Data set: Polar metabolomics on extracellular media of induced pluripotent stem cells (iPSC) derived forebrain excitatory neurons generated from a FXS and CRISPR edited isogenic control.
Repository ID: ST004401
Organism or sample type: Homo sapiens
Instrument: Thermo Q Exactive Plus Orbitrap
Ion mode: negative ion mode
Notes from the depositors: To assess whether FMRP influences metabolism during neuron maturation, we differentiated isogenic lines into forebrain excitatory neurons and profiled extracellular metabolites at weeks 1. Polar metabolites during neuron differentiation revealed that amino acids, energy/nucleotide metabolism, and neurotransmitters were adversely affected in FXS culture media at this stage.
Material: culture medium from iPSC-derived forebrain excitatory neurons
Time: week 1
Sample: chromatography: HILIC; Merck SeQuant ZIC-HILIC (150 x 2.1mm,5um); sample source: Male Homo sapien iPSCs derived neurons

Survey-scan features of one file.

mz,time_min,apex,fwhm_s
106.040,0.13,1.8e7,25
136.051,0.13,1.3e6,116
166.053,0.18,1.3e6,6
122.975,0.23,6.0e5,51
134.046,0.23,4.8e5,13
134.046,0.30,5.0e5,12
121.051,0.35,1.2e6,10
82.028,0.35,9.4e5,20
121.051,0.50,1.3e6,9
107.035,0.64,7.3e6,23
94.979,0.64,8.1e5,26
134.046,0.64,4.6e5,15
166.053,0.69,1.4e6,26
121.051,0.74,1.4e6,22
106.040,0.76,1.7e7,31
107.035,0.76,7.6e6,6
148.051,0.76,1.3e6,112
146.071,0.76,6.0e5,90
82.028,0.81,1.3e6,52
81.044,0.81,7.6e5,117
166.053,0.86,1.4e6,20
134.046,1.03,4.2e5,13
116.927,1.08,5.2e5,87
91.029,1.10,1.9e6,23
134.035,1.10,1.3e6,19
121.051,1.10,1.3e6,29
123.055,1.10,8.1e5,31
94.979,1.22,8.5e5,19
106.040,1.37,1.2e7,9
134.035,1.37,1.3e6,19
166.053,1.39,1.4e6,6
94.979,1.49,7.5e5,85
134.046,1.49,3.9e5,7
123.055,1.59,8.3e5,15
134.046,1.59,4.0e5,19
121.051,1.61,1.4e6,20
166.053,1.66,1.4e6,16
122.035,1.66,9.6e5,25
99.019,1.66,5.8e5,16
82.028,1.71,1.1e6,26
265.148,1.90,5.0e6,8
166.053,1.90,1.2e6,14
297.153,1.90,6.6e5,9
121.051,1.93,1.1e6,10
82.028,1.95,9.8e5,10
374.245,2.00,3.2e5,9
199.170,2.02,8.0e5,13
236.096,2.02,4.1e5,7
568.055,2.03,4.0e5,7
83.024,2.09,3.7e6,19
78.956,2.09,3.7e5,8
420.068,2.09,3.3e5,19
552.113,2.09,3.0e5,17
468.446,2.10,5.0e5,11
468.129,2.12,5.1e8,10
937.267,2.12,2.2e7,10
106.040,2.12,1.4e7,30
134.046,2.12,3.3e6,11
132.056,2.12,3.2e6,7
82.028,2.12,1.5e6,11
174.980,2.12,1.3e6,8
117.033,2.12,1.2e6,10
78.958,2.12,1.1e6,7
233.561,2.12,1.0e6,7
104.143,2.12,1.0e6,8
171.138,2.12,5.0e5,11
87.042,2.12,5.0e5,8
87.041,2.12,4.7e5,10
468.464,2.12,4.5e5,8
500.117,2.12,8.4e5,3
499.110,2.12,7.7e5,9
468.455,2.12,7.4e5,10
467.813,2.12,4.3e5,7
484.124,2.12,3.0e5,7
469.097,2.14,6.6e5,8
469.104,2.14,5.5e5,7
78.955,2.14,3.3e5,10
157.122,2.16,2.5e6,7
213.089,2.16,5.5e5,57
156.056,2.16,3.2e5,29
201.078,2.16,3.0e5,8
143.107,2.21,1.3e7,6
204.089,2.24,2.1e6,66
87.044,2.24,1.8e6,17
234.113,2.31,7.6e5,8
106.040,2.33,1.6e7,11
107.035,2.33,7.3e6,33
132.056,2.33,3.6e6,56
83.024,2.33,3.6e6,27
109.039,2.33,3.2e6,26
145.051,2.33,3.1e6,112
91.029,2.33,2.1e6,170
120.056,2.33,1.5e6,6
134.035,2.33,1.4e6,33
82.028,2.33,1.3e6,6
121.051,2.33,1.3e6,33
118.040,2.33,1.3e6,22
130.040,2.33,1.3e6,19
92.024,2.33,1.3e6,16
105.045,2.33,1.1e6,9
